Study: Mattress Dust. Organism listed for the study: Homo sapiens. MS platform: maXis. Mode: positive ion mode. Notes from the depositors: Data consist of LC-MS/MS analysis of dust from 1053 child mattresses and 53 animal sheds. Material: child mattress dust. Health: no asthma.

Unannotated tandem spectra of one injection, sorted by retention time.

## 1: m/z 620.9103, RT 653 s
(133.086,65)  (144.076,66)  (166.087,35)  (177.110,53)  (188.099,24)  (289.163,28)  (333.185,35)  (377.213,35)  (378.210,28)  (421.241,32)  (471.324,24)  (613.347,27)  (620.909,1000)

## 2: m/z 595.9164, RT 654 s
(133.084,752)  (134.089,127)  (144.074,508)  (146.093,158)  (166.088,489)  (177.110,1000)  (188.103,286)  (210.115,151)  (221.136,358)  (333.186,155)  (377.210,213)  (421.244,200)  (427.306,138)  (463.247,133)  (471.333,167)  (485.345,169)  (499.359,145)  (569.307,152)

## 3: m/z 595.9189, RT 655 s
(133.085,850)  (144.075,1000)  (155.094,140)  (166.087,230)  (177.110,882)  (188.102,403)  (210.109,143)  (221.136,142)  (331.176,145)  (333.188,375)  (377.213,352)  (378.214,142)  (391.187,190)  (419.220,223)  (421.236,186)  (457.305,156)  (469.352,156)  (569.313,199)

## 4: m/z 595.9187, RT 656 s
(133.084,813)  (144.076,486)  (155.095,320)  (177.111,1000)  (188.103,625)  (333.191,294)  (334.189,310)  (377.220,352)  (421.237,386)

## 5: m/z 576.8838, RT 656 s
(133.085,65)  (144.077,80)  (166.089,35)  (177.111,72)  (188.102,41)  (297.217,58)  (377.210,51)  (421.235,34)  (471.328,31)  (569.317,45)  (576.886,1000)

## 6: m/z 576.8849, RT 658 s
(133.087,155)  (166.086,105)  (377.212,124)  (569.304,75)  (570.314,72)  (576.884,1000)

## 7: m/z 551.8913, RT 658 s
(133.085,1000)  (144.075,625)  (166.087,456)  (175.094,222)  (177.109,424)  (188.096,281)  (221.135,398)  (333.183,371)  (377.210,191)  (421.236,233)  (471.332,194)  (481.255,207)  (485.335,201)  (525.282,170)

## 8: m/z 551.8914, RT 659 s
(102.067,207)  (117.096,141)  (131.071,172)  (133.085,1000)  (144.075,680)  (166.088,316)  (177.110,870)  (188.102,251)  (221.139,299)  (289.159,170)  (333.182,243)  (377.211,339)  (378.212,195)  (421.238,143)  (443.289,165)  (455.329,220)  (471.325,153)  (525.290,226)

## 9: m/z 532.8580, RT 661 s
(133.084,262)  (144.076,118)  (177.107,95)  (178.116,72)  (305.146,53)  (331.162,54)  (333.184,53)  (377.214,114)  (457.314,64)  (525.280,85)  (526.284,61)  (532.856,1000)

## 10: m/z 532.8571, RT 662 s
(166.084,195)  (221.135,162)  (333.188,111)  (525.297,144)  (532.855,1000)

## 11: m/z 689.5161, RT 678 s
(689.515,1000)

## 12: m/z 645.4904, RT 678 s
(645.488,1000)

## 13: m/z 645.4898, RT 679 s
(645.490,1000)

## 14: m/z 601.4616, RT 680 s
(601.377,28)  (601.462,1000)
